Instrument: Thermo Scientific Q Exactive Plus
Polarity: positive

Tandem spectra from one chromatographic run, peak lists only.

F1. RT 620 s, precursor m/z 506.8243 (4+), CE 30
177.1120; 100 / 221.1384; 67 / 199.1252; 36 / 243.1513; 28 / 155.0989; 21 / 229.6518; 20 / 265.1644; 19 / 251.6648; 18 / 146.0938; 14 / 270.8401; 14 / 273.6771; 13 / 285.5154; 12 / 168.1067; 12 / 295.6917; 12 / 221.6402; 11 / 199.6271; 10 / 175.0964; 9 / 283.1757; 9

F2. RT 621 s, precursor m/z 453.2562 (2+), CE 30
110.0361; 100 / 89.0597; 51 / 133.0857; 24 / 281.1019; 19 / 193.0494; 17 / 325.1280; 17 / 317.1596; 16 / 339.1725; 15 / 88.0231; 13 / 436.2297; 13 / 369.1537; 12 / 237.0757; 11 / 295.1461; 10 / 110.5379; 9 / 347.6851; 9 / 176.0752; 7 / 413.1810; 7 / 149.0235; 7

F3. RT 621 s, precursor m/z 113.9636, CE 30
68.0231; 100 / 97.4241; 66 / 106.7657; 18 / 90.2981; 18 / 74.2518; 17 / 75.1036; 17 / 51.3036; 15

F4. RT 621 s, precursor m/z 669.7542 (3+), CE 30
177.1120; 100 / 221.1385; 54 / 664.4144; 46 / 664.0797; 38 / 199.1250; 29 / 229.6518; 28 / 669.7551; 28 / 251.6648; 28 / 243.1514; 25 / 664.7511; 22 / 155.0989; 19 / 273.6778; 18 / 207.6387; 18 / 295.6912; 16 / 658.7382; 15 / 265.1648; 15 / 658.4033; 14 / 283.1753; 13

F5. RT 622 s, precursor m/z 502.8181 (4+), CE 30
177.1120; 100 / 221.1385; 64 / 199.1252; 45 / 193.0494; 29 / 237.0758; 28 / 243.1514; 25 / 155.0989; 22 / 265.1646; 21 / 229.6517; 19 / 251.6644; 14 / 146.0937; 14 / 221.6399; 12 / 270.8401; 12 / 285.5160; 11 / 207.6386; 11 / 168.1066; 10 / 283.1752; 10 / 273.6780; 10

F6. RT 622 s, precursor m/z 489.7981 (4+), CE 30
177.1120; 100 / 221.1384; 40 / 199.1252; 36 / 155.0990; 31 / 146.0936; 24 / 237.0757; 18 / 168.1068; 14 / 164.1043; 12 / 283.1749; 11 / 265.1646; 9 / 243.1511; 9 / 327.2018; 9 / 193.0495; 9 / 199.6267; 8 / 175.0965; 7 / 178.1153; 7 / 371.2278; 7 / 415.2532; 7

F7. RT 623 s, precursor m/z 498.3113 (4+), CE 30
177.1120; 100 / 221.1384; 61 / 199.1252; 47 / 243.1514; 30 / 155.0990; 26 / 237.0756; 26 / 146.0936; 19 / 265.1644; 17 / 229.6518; 16 / 193.0496; 15 / 283.1749; 14 / 281.1023; 12 / 238.0794; 12 / 175.0963; 10 / 251.6646; 10 / 168.1066; 10 / 199.6268; 9 / 221.6403; 9

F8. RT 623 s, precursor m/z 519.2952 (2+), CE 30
193.0494; 100 / 237.0756; 81 / 89.0597; 67 / 133.0858; 37 / 149.0233; 27 / 87.0441; 13 / 177.1120; 13 / 110.0362; 12 / 73.0288; 11 / 238.0791; 8 / 194.0528; 8 / 784.4890; 8 / 221.1385; 6 / 828.5159; 5 / 510.7826; 5 / 281.1018; 5 / 102.0674; 4 / 767.4612; 4

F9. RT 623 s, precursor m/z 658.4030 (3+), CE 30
177.1120; 100 / 221.1384; 81 / 199.1251; 49 / 243.1515; 37 / 265.1645; 21 / 155.0990; 20 / 229.6518; 17 / 146.0938; 13 / 251.6647; 13 / 283.1754; 12 / 175.0968; 11 / 207.6386; 10 / 221.6398; 9 / 168.1068; 9 / 273.6783; 8 / 309.1917; 8 / 199.6265; 8 / 327.2006; 8

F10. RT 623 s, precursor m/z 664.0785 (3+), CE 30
177.1119; 100 / 221.1384; 64 / 199.1251; 36 / 229.6516; 33 / 243.1511; 27 / 251.6647; 24 / 207.6388; 19 / 265.1643; 19 / 273.6779; 18 / 283.1747; 14 / 146.0935; 13 / 155.0988; 12 / 175.0961; 11 / 309.1906; 11 / 841.5294; 10 / 295.6909; 10 / 327.2000; 9 / 285.5157; 9

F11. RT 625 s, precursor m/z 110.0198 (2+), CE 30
67.9723; 100 / 97.4235; 60 / 50.2106; 19 / 76.2577; 17 / 171.5064; 16 / 93.0989; 15 / 220.2012; 14 / 98.9717; 14 / 75.3984; 14 / 58.5890; 13

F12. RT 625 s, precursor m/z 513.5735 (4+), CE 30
177.1120; 100 / 221.1384; 72 / 199.1251; 43 / 243.1514; 28 / 265.1640; 19 / 229.6517; 19 / 155.0989; 19 / 251.6645; 17 / 146.0936; 17 / 207.6389; 12 / 285.5151; 12 / 283.1749; 12 / 221.6402; 11 / 273.6775; 10 / 300.1911; 9 / 309.1908; 9 / 270.8399; 8 / 168.1068; 8

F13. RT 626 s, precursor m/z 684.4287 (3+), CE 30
177.1120; 100 / 684.4301; 72 / 678.7546; 62 / 221.1383; 60 / 679.0886; 48 / 199.1250; 35 / 251.6645; 34 / 229.6516; 30 / 679.4223; 29 / 243.1512; 26 / 273.6775; 23 / 207.6385; 18 / 265.1639; 18 / 155.0990; 17 / 295.6912; 15 / 863.5352; 15 / 907.5613; 13 / 885.5508; 13

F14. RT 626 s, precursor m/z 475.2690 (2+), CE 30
110.0361; 100 / 89.0597; 59 / 133.0857; 30 / 193.0494; 22 / 281.1018; 22 / 325.1281; 17 / 339.1726; 16 / 88.0231; 14 / 237.0757; 14 / 361.1858; 12 / 369.1542; 12 / 110.5378; 11 / 317.1596; 10 / 458.2437; 10 / 87.0440; 9 / 347.6852; 8 / 369.6989; 8 / 149.0233; 8

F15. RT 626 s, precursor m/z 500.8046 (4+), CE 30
177.1120; 100 / 221.1385; 40 / 199.1251; 39 / 155.0989; 34 / 146.0936; 28 / 237.0756; 21 / 168.1067; 14 / 283.1754; 12 / 327.2018; 9 / 175.0964; 9 / 193.0491; 8 / 243.1518; 8 / 265.1648; 8 / 190.1200; 7 / 164.1043; 7 / 371.2269; 7 / 199.6270; 6 / 178.1155; 6

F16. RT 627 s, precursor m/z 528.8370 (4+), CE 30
177.1120; 100 / 221.1384; 56 / 199.1250; 37 / 243.1512; 32 / 251.6646; 22 / 155.0990; 20 / 229.6519; 20 / 146.0937; 18 / 265.1648; 16 / 273.6776; 16 / 285.5157; 15 / 520.3240; 13 / 207.6389; 13 / 300.1909; 12 / 520.5762; 12 / 270.8392; 11 / 314.8662; 11 / 635.3928; 10

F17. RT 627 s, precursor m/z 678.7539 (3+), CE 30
177.1119; 100 / 221.1385; 46 / 199.1249; 33 / 229.6516; 28 / 251.6649; 24 / 243.1510; 24 / 207.6379; 18 / 155.0992; 17 / 175.0966; 16 / 283.1747; 13 / 265.1644; 13 / 285.5150; 13 / 270.8407; 12 / 273.6773; 12 / 371.2290; 12 / 327.2009; 11 / 295.6909; 11 / 146.0938; 10

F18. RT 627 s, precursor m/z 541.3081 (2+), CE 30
193.0492; 100 / 237.0755; 85 / 89.0596; 67 / 133.0856; 37 / 149.0231; 25 / 110.0360; 14 / 87.0440; 14 / 177.1119; 14 / 828.5164; 9 / 238.0788; 8 / 194.0529; 8 / 532.7959; 8 / 221.1380; 6 / 872.5416; 5 / 281.1018; 5 / 102.0674; 4 / 80.0547; 4 / 88.0231; 4

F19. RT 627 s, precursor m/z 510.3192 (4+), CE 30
237.0755; 100 / 177.1119; 100 / 221.1383; 51 / 193.0493; 46 / 281.1018; 42 / 199.1251; 35 / 243.1512; 23 / 155.0988; 22 / 149.0232; 20 / 229.6515; 16 / 251.6643; 16 / 784.4894; 14 / 146.0936; 14 / 265.1643; 14 / 283.1744; 12 / 175.0964; 12 / 221.6400; 11 / 168.1067; 11

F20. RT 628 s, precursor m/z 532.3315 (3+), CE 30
133.0857; 100 / 193.0493; 64 / 237.0755; 57 / 177.1119; 51 / 221.1382; 29 / 199.1249; 19 / 149.0233; 15 / 124.0804; 12 / 243.1512; 12 / 229.6518; 10 / 155.0990; 9 / 205.1069; 9 / 207.6383; 8 / 117.0908; 8 / 110.0359; 8 / 265.1642; 7 / 243.6499; 7 / 251.6644; 7

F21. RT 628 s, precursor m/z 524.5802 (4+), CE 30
177.1119; 100 / 221.1383; 63 / 237.0755; 54 / 193.0494; 53 / 199.1250; 42 / 243.1511; 33 / 155.0989; 21 / 265.1642; 19 / 229.6514; 18 / 251.6642; 15 / 149.0232; 15 / 146.0937; 14 / 270.8401; 12 / 207.6382; 12 / 273.6774; 10 / 221.6398; 10 / 283.1749; 10 / 175.0963; 9

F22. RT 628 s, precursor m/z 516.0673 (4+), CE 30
177.1119; 100 / 221.1383; 58 / 199.1250; 43 / 155.0988; 29 / 243.1512; 24 / 146.0935; 20 / 265.1645; 16 / 168.1066; 13 / 283.1750; 11 / 221.6399; 10 / 175.0964; 9 / 177.6135; 9 / 164.1041; 8 / 199.6266; 8 / 178.1153; 7 / 327.2011; 7 / 229.6514; 7 / 371.2267; 6

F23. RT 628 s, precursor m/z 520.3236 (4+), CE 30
177.1119; 100 / 221.1382; 61 / 199.1250; 44 / 243.1513; 26 / 155.0989; 23 / 265.1642; 21 / 146.0935; 16 / 237.0754; 14 / 229.6516; 14 / 251.6644; 11 / 175.0963; 10 / 221.6397; 10 / 283.1749; 9 / 207.6383; 9 / 168.1065; 9 / 273.6770; 9 / 193.0493; 8 / 327.2011; 8

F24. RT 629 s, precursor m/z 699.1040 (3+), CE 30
177.1119; 100 / 699.1057; 71 / 221.1383; 59 / 693.4300; 56 / 693.7642; 55 / 229.6516; 34 / 694.0977; 34 / 251.6644; 29 / 199.1250; 29 / 243.1513; 27 / 273.6773; 24 / 155.0989; 19 / 207.6383; 19 / 265.1643; 15 / 885.5526; 15 / 295.6908; 14 / 863.5375; 14 / 687.7540; 13

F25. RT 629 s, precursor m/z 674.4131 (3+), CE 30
177.1118; 100 / 674.4149; 66 / 668.7374; 40 / 221.1390; 39 / 669.0716; 35 / 251.6635; 28 / 229.6517; 26 / 155.0992; 21 / 199.1250; 21 / 283.1753; 21 / 669.4091; 20 / 243.1509; 19 / 191.0912; 18 / 175.0965; 17 / 273.6778; 17 / 265.1648; 16 / 258.6537; 16 / 663.0665; 15

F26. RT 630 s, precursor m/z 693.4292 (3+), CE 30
177.1120; 100 / 221.1385; 65 / 199.1251; 32 / 229.6517; 29 / 243.1519; 27 / 251.6648; 24 / 265.1643; 22 / 146.0935; 18 / 155.0990; 16 / 283.1744; 15 / 207.6384; 14 / 273.6769; 12 / 270.8396; 11 / 295.6914; 11 / 175.0960; 11 / 271.1737; 10 / 1092.6703; 9 / 221.6394; 9

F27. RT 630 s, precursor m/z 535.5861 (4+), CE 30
177.1119; 100 / 221.1383; 68 / 199.1249; 41 / 243.1515; 29 / 155.0989; 24 / 265.1642; 18 / 251.6643; 16 / 229.6516; 16 / 273.6775; 14 / 270.8396; 11 / 207.6385; 11 / 221.6403; 10 / 175.0961; 10 / 283.1751; 10 / 168.1068; 9 / 295.6917; 8 / 199.6265; 8 / 256.1648; 8

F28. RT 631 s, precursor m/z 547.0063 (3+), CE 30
133.0857; 100 / 177.1119; 53 / 221.1382; 33 / 237.0757; 22 / 193.0493; 21 / 199.1249; 16 / 243.1514; 14 / 229.6514; 11 / 124.0804; 11 / 251.6646; 11 / 155.0988; 10 / 131.0701; 9 / 243.6506; 9 / 273.6779; 8 / 117.0909; 8 / 265.1641; 8 / 532.0004; 7 / 205.1065; 7

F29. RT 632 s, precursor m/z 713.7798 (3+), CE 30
177.1118; 100 / 713.7806; 55 / 708.4395; 52 / 221.1384; 46 / 708.1049; 43 / 199.1250; 32 / 229.6514; 30 / 708.7736; 26 / 251.6642; 24 / 243.1508; 22 / 273.6775; 20 / 155.0987; 18 / 207.6385; 14 / 265.1638; 13 / 907.5602; 13 / 709.1099; 12 / 908.0614; 12 / 952.0911; 12

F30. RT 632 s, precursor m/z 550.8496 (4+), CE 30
177.1119; 100 / 221.1382; 59 / 199.1250; 36 / 243.1511; 24 / 155.0989; 23 / 229.6516; 20 / 251.6647; 20 / 265.1640; 18 / 273.6774; 16 / 207.6379; 14 / 300.1910; 12 / 546.8461; 12 / 221.6399; 12 / 285.5158; 11 / 295.6918; 11 / 542.3372; 11 / 175.0965; 11 / 270.8398; 10
